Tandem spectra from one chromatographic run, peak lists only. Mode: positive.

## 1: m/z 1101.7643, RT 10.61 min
Product m/z    Relative
=============================
89.0597        3.8
133.0874       12.9
177.1130       5.1
265.2538       3.4
281.2503       10.3
283.2650       21.9
284.2682       4.5
307.2661       14.7
308.2663       3.9
309.2801       100.0
310.2846       21.7
311.2907       3.4
323.2591       2.0
325.2760       2.9
335.2956       2.1
353.3094       2.5
437.2390       2.3
481.2657       2.3
525.2834       2.3
569.3130       2.2
1101.7571      3.4

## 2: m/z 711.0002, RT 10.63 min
Product m/z    Relative
=============================
95.0858        7.2
99.0445        4.5
111.0432       3.8
133.0847       5.5
149.1350       4.5
265.2580       5.2
283.2649       8.1
307.2669       3.5
309.2803       92.9
310.2845       20.1
311.2953       100.0
312.2978       22.8
707.4645       4.3
708.0071       3.7
708.1204       6.1
708.4645       7.0
708.4957       7.7
709.0128       4.4
709.4857       13.3

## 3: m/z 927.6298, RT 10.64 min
Product m/z    Relative
=============================
89.0602        4.1
121.1021       2.3
133.0857       7.3
177.1141       3.6
265.2535       5.1
281.2505       3.1
283.2641       16.4
284.2696       2.2
307.2627       4.8
309.2802       100.0
310.2838       24.5
311.2930       3.9
323.2567       2.4
525.2866       2.1
569.3134       2.0
613.3423       2.1
833.5589       3.0

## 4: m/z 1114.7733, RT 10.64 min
Product m/z    Relative
=============================
89.0599        4.1
133.0862       11.0
177.1133       5.0
265.2527       3.0
281.2513       2.4
283.2658       12.1
284.2692       3.0
307.2656       23.2
308.2696       5.8
309.2804       100.0
310.2840       22.8
311.2879       3.4
323.2586       2.3
353.3062       2.8
481.2592       2.6
569.3130       2.4
1110.7146      2.6
1111.0527      2.6
1111.3948      2.9
1111.7347      5.6
1112.2524      4.6
1112.7556      6.1
1113.2546      6.5
1114.7572      4.8

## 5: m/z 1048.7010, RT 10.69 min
Product m/z    Relative
=============================
87.0452        2.4
89.0595        8.0
95.0851        2.2
133.0873       12.5
177.1142       5.6
265.2537       2.9
281.2491       4.6
283.2645       19.6
284.2686       3.1
303.2334       2.2
307.2650       18.9
308.2701       5.6
309.2807       100.0
310.2841       22.3
311.2910       3.6
323.2597       2.4
353.3077       2.1
393.2070       2.0
481.2649       3.5
525.2908       3.2
569.3146       3.1
1044.6890      2.7
1045.1918      2.6
1045.6987      5.6
1046.2092      4.7
1046.7046      10.6
1047.0244      2.3
1048.6908      4.7

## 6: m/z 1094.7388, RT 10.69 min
Product m/z    Relative
=============================
89.0591        5.3
109.1005       2.5
133.0866       10.6
177.1134       6.2
265.2542       4.2
281.2496       3.6
283.2645       16.0
284.2705       2.4
307.2645       21.2
308.2684       6.7
309.2804       100.0
310.2842       25.4
311.2908       4.3
393.2107       2.6
437.2379       2.1
481.2619       2.6
525.2854       2.4
613.4296       2.2
657.4550       2.4
701.4829       2.3
1090.7336      4.8
1091.0448      2.5
1091.2378      6.5
1091.7391      5.7
1092.2521      4.7
1092.7394      6.5
1093.2301      5.6
1094.7264      17.2

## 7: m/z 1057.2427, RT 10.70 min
Product m/z    Relative
=============================
89.0613        4.5
133.0868       9.4
177.1141       3.9
265.2540       3.4
281.2496       9.8
283.2654       22.0
284.2695       6.2
307.2653       12.3
308.2670       2.6
309.2808       100.0
310.2841       23.2
311.2913       4.3
323.2581       2.9
353.3086       2.3
481.2636       2.6
525.2916       2.4
1053.6959      3.4
1055.2062      2.5
1055.7101      3.3
1057.2385      3.3

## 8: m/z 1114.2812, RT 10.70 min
Product m/z    Relative
=============================
89.0608        4.6
133.0867       10.6
177.1138       6.7
265.2542       2.6
281.2496       3.5
283.2654       14.2
284.2678       3.0
305.2519       2.2
307.2657       25.1
308.2657       4.3
309.2800       100.0
310.2837       20.9
311.2908       3.3
335.2939       2.2
353.3047       2.6
437.2362       2.3
525.2881       2.6
569.3158       2.6
745.5127       2.2
1081.7294      2.2
1110.3801      3.6
1110.7343      5.4
1111.0570      2.5
1111.2468      2.3
1111.3882      3.6
1111.7338      5.7
1112.2502      5.9
1112.7532      7.9

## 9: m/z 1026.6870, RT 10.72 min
Product m/z    Relative
=============================
89.0600        7.8
95.0866        3.5
121.1005       2.9
133.0863       11.6
135.1178       3.1
177.1123       6.0
265.2545       3.6
281.2486       5.1
283.2650       20.0
284.2701       3.8
307.2649       24.4
308.2689       7.1
309.2808       100.0
310.2833       22.7
311.2906       4.2
323.2610       3.7
349.1853       2.8
481.2638       3.2
525.2924       3.2
569.3187       3.7
1022.6597      4.8
1023.0000      4.5
1023.1804      3.6
1023.3361      3.8
1023.6749      5.7
1024.1881      4.8
1024.6930      10.2
1026.6864      5.7

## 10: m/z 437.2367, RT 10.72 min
Product m/z    Relative
=============================
421.2008       4.6
435.2205       16.3
437.2361       100.0

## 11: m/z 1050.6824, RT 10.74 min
Product m/z    Relative
=============================
89.0604        5.9
95.0860        2.2
133.0867       10.0
177.1137       6.0
265.2527       4.0
281.2479       4.3
283.2650       17.3
284.2700       3.3
307.2644       21.3
308.2676       5.3
309.2805       100.0
310.2845       21.2
311.2885       3.6
349.1855       2.2
393.2105       2.7
437.2363       3.0
481.2656       3.0
525.2880       2.5
569.3166       4.0
613.3377       2.8
1046.7067      5.0
1047.0205      2.2
1047.2153      8.5
1047.7112      5.5
1048.2112      5.3
1048.6847      6.1
1050.6794      20.1

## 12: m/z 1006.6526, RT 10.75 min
Product m/z    Relative
=============================
89.0599        6.8
95.0851        2.7
133.0874       10.2
155.0710       2.3
177.1143       5.4
247.2426       3.0
265.2556       5.7
281.2481       4.9
283.2656       13.5
284.2656       3.4
307.2656       24.7
308.2685       6.5
309.2809       100.0
310.2837       27.1
311.2913       2.8
323.2596       2.6
349.1825       2.5
353.3037       2.8
393.2099       4.0
481.2619       3.6
525.2896       5.7
569.3137       3.0
1002.6919      4.8
1003.1818      5.4
1003.6802      6.2
1004.1820      5.9
1004.6647      6.3
1006.6464      41.4

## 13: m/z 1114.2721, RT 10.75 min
Product m/z    Relative
=============================
89.0594        3.1
133.0867       9.3
177.1140       6.0
265.2571       2.7
281.2486       4.6
283.2643       13.3
284.2677       3.1
307.2652       25.0
308.2707       5.1
309.2805       100.0
310.2841       21.2
311.2910       3.6
335.2954       2.3
353.3043       3.3
437.2309       2.2
525.2869       2.3
569.4034       2.4
613.3391       2.3
1082.2290      2.1
1110.3759      4.3
1110.7220      6.6
1111.0439      3.2
1111.2433      2.6
1111.3833      3.7
1111.7332      8.3
1112.2559      4.9
1112.7517      9.7
1114.2668      3.4

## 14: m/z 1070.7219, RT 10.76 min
Product m/z    Relative
=============================
89.0601        3.8
133.0860       11.5
177.1135       4.5
265.2523       3.3
281.2467       4.1
283.2648       12.9
284.2695       2.3
303.2325       2.1
307.2643       20.1
308.2691       5.2
309.2809       100.0
310.2840       18.9
311.2921       3.7
353.3069       2.4
437.2374       2.3
481.2629       2.4
525.2908       3.4
569.3162       2.5
613.3399       2.4
613.4272       2.2
1066.6862      2.4
1067.0305      2.7
1067.3588      3.9
1067.7096      7.3
1068.2238      5.5
1068.7192      9.0
1070.7212      5.2

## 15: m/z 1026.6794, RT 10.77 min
Product m/z    Relative
=============================
87.0453        2.4
89.0602        6.2
95.0865        2.8
133.0862       12.5
177.1116       4.2
263.2373       3.1
265.2530       3.6
281.2523       3.6
283.2651       18.1
284.2697       3.8
305.1577       2.4
307.2648       26.7
308.2676       6.9
309.2804       100.0
310.2833       24.7
311.2897       3.8
437.2351       2.8
481.2631       3.1
525.2903       3.0
569.3159       4.4
1022.6725      3.7
1022.9965      4.7
1023.1899      3.6
1023.3495      2.6
1023.6833      7.5
1024.1899      4.2
1024.6953      10.9
1026.6836      5.5

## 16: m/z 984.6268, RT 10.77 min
Product m/z    Relative
=============================
89.0599        2.4
95.0857        3.0
133.0862       10.3
175.0983       2.5
177.1131       7.6
247.2453       2.8
265.2538       4.4
281.2494       4.4
283.2654       14.0
284.2695       2.8
305.2506       2.3
307.2650       31.2
308.2675       8.8
309.2805       100.0
310.2841       25.6
335.2958       2.2
349.1872       2.8
393.2102       2.3
437.2374       2.4
481.2685       5.5
525.2899       3.0
569.3170       4.2
980.6706       6.5
981.1735       5.9
981.6708       4.8
982.1553       4.8
982.6494       7.7
984.6325       53.6

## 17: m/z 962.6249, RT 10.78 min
Product m/z    Relative
=============================
81.0695        2.6
87.0430        2.4
89.0605        6.8
95.0869        4.0
133.0867       11.3
177.1142       8.7
265.2576       3.1
281.2477       5.1
283.2654       16.9
305.1554       2.6
307.2650       32.3
308.2664       6.2
309.2800       100.0
310.2835       21.9
311.2876       4.1
393.2112       2.6
437.2402       3.2
481.2635       2.9
525.2839       4.4
569.3171       3.8
958.6382       10.9
958.9658       7.9
959.1636       5.8
959.2947       5.4
959.6506       5.7
960.1475       4.8
960.6294       5.7
962.6201       52.3

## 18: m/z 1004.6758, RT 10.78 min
Product m/z    Relative
=============================
89.0597        6.9
133.0867       16.1
135.1183       2.8
177.1125       5.6
265.2534       3.7
281.2490       4.0
283.2651       16.3
284.2687       4.7
289.2529       2.8
307.2649       32.2
308.2692       6.7
309.2805       100.0
310.2817       21.3
311.2929       4.6
323.2607       2.6
353.3065       3.6
481.2649       4.1
525.2913       4.9
569.3162       2.6
613.3375       2.5
1001.1580      3.8
1001.6664      6.9
1001.9786      2.8
1002.1784      5.1
1002.3218      3.9
1002.6760      10.2
1002.9910      3.1
1004.6670      4.8

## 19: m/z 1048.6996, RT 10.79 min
Product m/z    Relative
=============================
89.0598        5.3
133.0870       11.6
177.1133       5.4
265.2551       5.3
281.2504       4.3
283.2647       18.1
284.2666       3.6
303.2356       2.1
307.2642       19.2
308.2669       6.8
309.2812       100.0
310.2843       22.4
311.2907       3.7
323.2580       2.3
353.3076       2.1
437.2414       2.5
525.2906       3.7
569.3171       4.1
613.3445       2.3
1044.6788      3.2
1045.7035      5.4
1046.2069      4.6
1046.3556      3.7
1046.7053      11.6
1047.0187      3.8
1048.7079      5.8

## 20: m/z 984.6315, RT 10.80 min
Product m/z    Relative
=============================
89.0591        9.9
95.0853        4.4
133.0862       10.7
135.1182       3.3
177.1134       5.7
265.2533       5.7
281.2518       2.6
283.2641       13.5
284.2662       3.6
305.1637       3.1
307.2649       29.5
308.2682       6.9
309.2804       100.0
310.2848       18.0
311.2911       3.5
335.2934       2.7
353.3070       3.0
393.2135       2.5
437.2379       3.8
481.2614       5.7
525.2928       7.2
569.3151       3.6
980.6620       2.9
981.1669       7.0
981.6507       2.8
982.1625       5.9
982.6547       7.4
984.6311       53.5

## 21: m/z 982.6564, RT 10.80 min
Product m/z    Relative
=============================
89.0596        7.9
109.1015       3.6
133.0866       11.0
175.0975       3.0
177.1136       5.3
263.2381       2.8
265.2531       4.9
281.2495       4.7
283.2641       12.7
284.2701       2.7
307.2647       35.8
308.2689       7.9
309.2802       100.0
310.2844       20.2
311.2905       4.0
323.2589       2.6
335.2924       2.7
393.2130       4.0
437.2368       2.8
481.2650       3.6
525.2881       4.4
569.3165       3.8
978.6405       4.8
979.1508       5.9
979.6573       5.9
980.1678       5.5
980.6605       6.0
982.6618       4.9

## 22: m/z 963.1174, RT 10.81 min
Product m/z    Relative
=============================
89.0593        5.9
95.0843        3.1
133.0864       14.3
135.1168       3.5
177.1130       7.0
263.2360       4.2
265.2538       4.2
281.2488       4.8
283.2645       15.3
284.2708       5.0
307.2652       33.4
308.2681       9.5
309.2807       100.0
310.2837       28.6
311.2913       3.4
323.2592       3.9
437.2348       3.9
481.2653       4.3
525.2908       5.7
569.3129       4.8
613.3523       3.1
959.1686       4.4
959.3007       6.5
959.6481       6.6
960.1393       4.1
960.6462       7.1
961.1481       3.7
963.1183       81.1

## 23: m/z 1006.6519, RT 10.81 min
Product m/z    Relative
=============================
89.0593        6.8
109.1021       2.8
121.1026       3.4
133.0867       13.3
135.1183       2.7
177.1111       4.0
265.2522       5.1
281.2473       4.5
283.2653       20.5
284.2696       4.2
307.2650       26.1
308.2678       6.3
309.2805       100.0
310.2831       23.5
311.2871       4.2
323.2594       2.6
349.1854       3.0
393.2130       2.9
437.2367       2.8
481.2659       3.7
525.2859       4.3
569.3192       4.0
1002.6793      8.7
1003.1915      10.0
1003.6880      7.1
1004.1716      5.1
1004.6684      7.9
1006.6478      41.1

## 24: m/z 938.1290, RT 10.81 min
Product m/z    Relative
=============================
89.0594        5.5
109.1013       2.9
133.0870       13.8
177.1148       6.8
245.2282       2.2
263.2392       2.8
265.2533       5.3
283.2653       9.8
284.2663       2.8
307.2649       22.5
308.2700       5.2
309.2802       100.0
310.2841       20.9
311.2900       5.5
437.2376       2.4
481.2613       2.5
525.2885       3.1
569.3181       3.9
613.3427       2.9
914.5984       2.2
934.2775       3.6
934.6188       7.4
934.9480       6.6
935.1165       3.7
935.2820       9.3
935.6200       7.1
935.9450       3.0
936.1373       2.5

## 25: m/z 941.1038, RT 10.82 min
Product m/z    Relative
=============================
89.0596        5.8
109.1021       2.1
133.0882       9.3
149.1333       3.1
177.1141       6.8
247.2473       2.5
265.2557       5.3
283.2645       9.5
284.2679       2.7
307.2660       19.6
308.2686       4.8
309.2805       100.0
310.2826       23.4
311.2871       3.3
393.2130       2.0
437.2367       2.8
481.2660       3.8
525.2892       3.3
569.3155       3.0
569.4028       2.1
613.3405       2.2
745.5110       2.5
914.9453       2.5
938.1313       2.2
938.6215       4.3
941.1057       36.1

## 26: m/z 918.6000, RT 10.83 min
Product m/z    Relative
=============================
89.0601        5.5
133.0863       7.5
177.1142       2.7
263.2399       2.2
265.2538       4.2
281.2484       4.5
283.2645       24.5
284.2705       5.0
307.2653       18.8
308.2692       4.8
309.2802       100.0
310.2827       16.6
311.2883       3.0
353.3062       2.2
437.2364       2.0
481.2584       3.8
525.2905       4.5
569.3200       2.3
657.3694       2.1
914.6083       9.6
914.9362       10.7
915.1261       2.3
915.2722       9.6
915.6134       4.9
916.6099       4.7
918.5894       41.0

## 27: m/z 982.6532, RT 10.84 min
Product m/z    Relative
=============================
87.0448        3.8
89.0594        6.7
133.0863       14.9
177.1132       4.5
263.2379       4.3
265.2535       4.6
281.2500       3.9
283.2641       14.4
284.2684       5.0
307.2660       29.0
308.2689       8.8
309.2797       100.0
310.2836       19.1
311.2896       3.7
353.3074       2.8
437.2386       5.2
481.2672       5.1
525.2855       4.3
569.3155       3.0
569.4015       2.7
978.6418       5.6
978.9742       2.9
979.1526       5.6
979.3090       4.1
979.6523       7.4
980.1686       5.7
980.6661       6.6
982.6627       6.5

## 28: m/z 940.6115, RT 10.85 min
Product m/z    Relative
=============================
87.0445        2.5
89.0593        5.9
95.0854        2.6
121.1018       2.2
133.0865       9.4
177.1129       5.1
265.2537       5.5
281.2493       3.5
283.2650       9.5
307.2644       20.3
308.2679       5.2
309.2803       100.0
310.2839       20.4
311.2881       4.0
393.2087       2.1
481.2624       2.8
525.2892       3.4
569.3187       4.0
613.3413       3.5
745.5114       2.7
937.1469       2.5
938.1132       3.5
938.6310       3.2
940.6053       47.0

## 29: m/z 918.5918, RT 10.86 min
Product m/z    Relative
=============================
89.0591        3.9
133.0878       12.6
135.1177       2.7
149.1334       2.8
177.1134       3.3
265.2533       5.1
281.2480       4.4
283.2650       26.2
284.2701       4.6
307.2657       24.3
308.2688       8.3
309.2809       100.0
310.2852       23.9
311.2885       3.6
353.3083       2.4
393.2092       2.7
437.2375       3.4
481.2634       4.5
525.2885       4.2
569.3138       3.5
914.6110       12.0
914.9378       15.8
915.2679       9.8
915.6165       6.5
915.9427       2.4
916.1135       3.2
916.6116       3.3
918.5908       49.8

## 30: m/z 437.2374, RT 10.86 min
Product m/z    Relative
=============================
421.2069       7.8
435.2213       16.6
437.2367       100.0

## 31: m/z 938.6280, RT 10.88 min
Product m/z    Relative
=============================
89.0608        5.0
133.0869       7.7
177.1128       5.3
263.2357       2.3
265.2546       3.0
283.2628       8.0
287.1505       2.3
307.2633       19.0
308.2712       5.2
309.2805       100.0
310.2839       21.5
311.2895       3.1
349.1889       2.4
393.2078       2.4
481.2675       4.0
525.2859       4.2
569.3173       2.9
613.3389       2.3
914.6037       3.0
934.6141       2.3
934.9455       4.0
935.1260       3.3
935.2850       4.6
935.6222       9.2
935.9497       4.4
936.1346       2.7
936.6373       4.4
938.6236       2.3

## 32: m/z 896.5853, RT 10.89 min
Product m/z    Relative
=============================
87.0441        5.1
89.0588        2.9
95.0864        3.2
121.1037       2.9
133.0863       9.4
177.1140       3.2
265.2527       5.0
281.2496       2.2
283.2645       15.4
307.2661       19.2
308.2657       2.6
309.2804       100.0
310.2845       22.5
437.2395       4.1
481.2634       2.7
525.2905       3.2
525.3793       2.8
569.3161       2.1
613.3365       2.4
745.5009       2.3
789.5289       2.1
894.0960       2.4
895.0830       3.1
896.5797       45.0

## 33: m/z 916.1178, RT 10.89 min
Product m/z    Relative
=============================
89.0604        6.2
109.1011       2.3
133.0865       9.9
135.1177       2.4
177.1139       3.7
265.2562       3.4
281.2470       2.7
283.2647       17.4
284.2679       2.5
307.2654       18.5
308.2684       3.6
309.2802       100.0
310.2835       20.1
311.2881       2.9
335.2964       2.2
437.2377       2.9
481.2626       2.3
525.2908       3.8
569.3104       2.9
789.5261       2.2
912.6138       3.7
913.1017       3.5
913.6081       3.7
913.9317       2.9
914.1250       2.5
914.2733       15.1
914.6021       20.9
916.1260       2.3

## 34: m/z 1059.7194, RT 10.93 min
Product m/z    Relative
=============================
89.0602        3.4
97.1011        2.4
133.0867       7.9
177.1121       4.0
265.2547       4.4
281.2483       9.6
283.2644       20.9
284.2690       4.5
307.2658       12.6
308.2654       3.3
309.2802       100.0
310.2837       24.2
311.2905       4.0
323.2603       2.2
353.3053       2.6
525.2953       2.4
745.5144       2.1
1057.2325      2.6
1057.6985      4.9
1058.0123      2.3
1059.7141      22.9

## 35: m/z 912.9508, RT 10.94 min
Product m/z    Relative
=============================
89.0584        3.0
121.1023       2.9
133.0854       8.5
135.1162       2.2
177.1121       4.6
265.2548       6.2
283.2642       15.3
284.2707       2.4
307.2646       14.9
309.2798       100.0
310.2835       21.0
311.2915       3.7
353.3030       2.1
481.2643       2.8
525.2881       3.2
569.3126       2.6
909.5856       2.3
910.5950       3.2

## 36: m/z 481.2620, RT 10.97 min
Product m/z    Relative
=============================
465.2254       4.4
479.2484       18.4
481.2620       100.0

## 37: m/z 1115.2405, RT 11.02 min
Product m/z    Relative
=============================
89.0602        4.8
133.0861       9.1
177.1136       5.6
265.2527       3.3
281.2496       3.5
283.2651       13.1
284.2683       2.5
307.2649       18.6
308.2676       2.6
309.2802       100.0
310.2830       21.4
311.2895       4.6
323.2594       2.4
353.3046       3.0
437.2348       2.7
525.2902       2.9
657.4510       2.2
789.5339       2.1
1111.7417      5.7
1112.2433      2.5
1112.7529      7.1
1113.2478      9.1
1115.2439      3.9

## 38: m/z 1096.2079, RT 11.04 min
Product m/z    Relative
=============================
89.0603        5.5
133.0870       9.9
177.1137       3.0
265.2554       4.2
281.2494       2.2
283.2651       10.2
284.2676       3.1
307.2650       12.6
308.2692       2.4
309.2806       100.0
310.2838       21.9
311.2886       3.9
353.3067       2.7
437.2385       2.9
481.2642       3.1
525.2901       4.3
569.3115       2.5
569.4019       2.1
613.3458       2.2
657.4525       2.1
1092.7391      3.8
1093.2391      4.2
1093.7264      7.7
1094.2300      5.6
1096.2053      39.4

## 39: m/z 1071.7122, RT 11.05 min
Product m/z    Relative
=============================
89.0604        3.4
133.0867       10.4
177.1134       3.9
265.2549       2.6
283.2646       9.2
284.2670       2.3
307.2652       10.3
308.2705       2.4
309.2805       100.0
310.2835       21.3
311.2862       3.1
353.3058       2.1
437.2363       2.8
525.2850       2.2
569.3199       2.0
1067.7147      2.3
1068.2250      2.6
1068.7261      6.0
1069.2288      5.2
1069.7299      4.6
1071.7096      6.7

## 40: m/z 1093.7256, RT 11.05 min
Product m/z    Relative
=============================
89.0597        4.9
133.0861       10.1
177.1133       6.3
265.2531       3.4
283.2661       7.9
307.2650       12.5
308.2688       2.4
309.2803       100.0
310.2844       21.1
311.2880       2.6
335.2968       2.1
353.3076       2.6
481.2604       2.3
657.4556       2.1
745.5068       2.3
789.5284       2.1
1090.2230      2.6
1090.7365      5.3
1091.2429      4.8
1091.7382      3.8
1093.7334      6.0

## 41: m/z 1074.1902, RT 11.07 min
Product m/z    Relative
=============================
89.0604        5.1
133.0867       10.1
177.1135       4.7
265.2530       3.7
281.2502       3.0
283.2643       9.3
307.2651       8.1
308.2681       2.4
309.2807       100.0
310.2840       24.3
311.2884       3.9
353.3082       2.5
393.2120       2.1
437.2398       2.5
481.2664       2.9
525.2886       3.6
569.3164       2.5
613.3453       2.8
613.4285       2.0
1071.2175      5.1
1071.7195      7.7
1072.2141      6.9
1074.1931      53.2

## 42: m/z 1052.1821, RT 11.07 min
Product m/z    Relative
=============================
89.0599        3.9
95.0858        2.2
133.0869       9.1
177.1134       4.3
265.2542       2.8
281.2492       4.0
283.2641       9.7
284.2660       2.2
307.2653       5.8
309.2804       100.0
310.2845       21.5
311.2879       3.7
393.2125       2.3
481.2599       2.7
525.2892       3.2
569.3156       3.1
613.3405       2.5
657.4521       2.0
1048.7006      4.0
1049.2018      7.6
1049.7029      8.2
1050.2069      7.2
1052.1794      55.9

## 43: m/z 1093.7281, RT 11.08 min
Product m/z    Relative
=============================
89.0602        3.1
133.0870       11.8
177.1125       3.4
265.2524       2.5
283.2656       5.1
307.2649       9.5
308.2670       2.2
309.2806       100.0
310.2834       20.2
311.2899       2.9
353.3054       2.7
437.2371       2.4
481.2612       2.1
525.2901       2.9
569.3154       2.9
613.3381       2.3
1090.2224      2.4
1090.7347      5.6
1091.2372      4.1
1091.7363      3.2
1093.7261      5.5

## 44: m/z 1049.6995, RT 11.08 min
Product m/z    Relative
=============================
89.0595        5.6
133.0870       9.9
177.1130       4.4
265.2554       3.0
283.2653       9.5
307.2657       6.6
309.2804       100.0
310.2838       19.9
311.2888       2.9
525.2888       3.2
1046.7098      5.9
1047.0161      2.2
1047.2119      5.1
1047.7089      3.4
1049.6968      6.5

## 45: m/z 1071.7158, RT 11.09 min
Product m/z    Relative
=============================
89.0596        3.4
133.0869       9.1
177.1132       4.8
265.2530       3.2
283.2652       6.4
307.2650       8.1
309.2806       100.0
310.2842       20.7
311.2863       2.6
481.2669       3.0
525.2911       2.3
569.3171       3.6
613.3393       2.5
1067.7129      2.1
1068.2194      2.3
1068.7231      4.1
1069.2281      4.4
1069.7235      2.4
1071.7113      6.2

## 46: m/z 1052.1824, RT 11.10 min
Product m/z    Relative
=============================
89.0603        4.6
133.0865       10.0
177.1134       4.2
265.2532       3.5
283.2656       10.0
307.2654       5.7
309.2807       100.0
310.2839       21.5
311.2883       3.0
353.3055       2.3
393.2123       2.8
437.2350       3.2
481.2614       2.8
525.2893       2.9
569.3146       2.9
613.3410       2.6
613.4327       2.2
657.4581       2.1
1048.7037      2.5
1049.2012      6.3
1049.6973      7.2
1050.1987      7.1
1052.1799      68.1

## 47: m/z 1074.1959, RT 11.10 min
Product m/z    Relative
=============================
89.0601        3.4
133.0860       8.3
177.1125       4.6
265.2537       3.0
281.2538       2.6
283.2652       8.2
307.2656       5.5
309.2803       100.0
310.2834       23.6
311.2879       3.2
353.3059       2.5
393.2090       2.7
437.2366       2.4
481.2646       2.9
525.2911       3.4
569.3163       3.5
569.4025       2.7
613.3397       3.0
613.4308       2.3
1070.7365      2.2
1071.2166      6.4
1071.7113      9.1
1072.2150      7.8
1074.1956      69.3

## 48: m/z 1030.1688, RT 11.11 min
Product m/z    Relative
=============================
89.0593        4.6
133.0868       8.6
177.1140       4.1
265.2546       3.7
281.2501       2.2
283.2642       9.2
307.2644       3.1
309.2803       100.0
310.2834       22.8
311.2870       3.8
353.3085       2.3
481.2657       2.1
525.2842       3.1
569.3177       2.4
613.3419       3.2
1027.1859      6.2
1027.6890      7.5
1028.1887      6.5
1030.1667      64.8

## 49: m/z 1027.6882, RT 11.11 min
Product m/z    Relative
=============================
89.0607        4.7
133.0870       9.3
177.1119       5.1
265.2545       3.4
281.2485       2.6
283.2644       7.5
309.2801       100.0
310.2841       22.1
311.2872       2.8
525.2916       2.8
569.3162       3.4
1023.6805      2.1
1024.6938      3.6
1025.1935      4.1
1025.7019      3.5
1027.6887      7.5

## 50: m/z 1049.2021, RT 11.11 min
Product m/z    Relative
=============================
89.0602        4.9
133.0861       9.6
177.1129       4.4
265.2533       2.6
283.2642       5.5
307.2652       3.0
309.2805       100.0
310.2842       22.1
311.2874       3.0
481.2632       2.4
525.2885       2.7
569.3176       2.7
1046.7103      4.4
1047.2148      4.7
1049.1976      4.3

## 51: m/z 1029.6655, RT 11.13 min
Product m/z    Relative
=============================
89.0603        3.7
133.0865       7.8
177.1133       4.7
265.2540       3.0
283.2649       6.3
307.2657       2.5
309.2809       100.0
310.2834       23.1
311.2881       3.1
353.3077       2.5
481.2643       2.9
525.2905       3.6
569.3174       3.5
1027.1870      6.0
1027.6844      8.4
1029.6653      66.0

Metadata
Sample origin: Leptospira
MS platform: maXis
Study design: Leptospira were grown in two media, EMJH and a minimal medium (MM), and extracted at different culture volumes to optimize extraction. Metabolite profiles are compared across media and volumes, with blank injections as controls.
Extract: 2.5 mL culture volume extracted
Method: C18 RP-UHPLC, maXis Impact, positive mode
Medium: EMJH
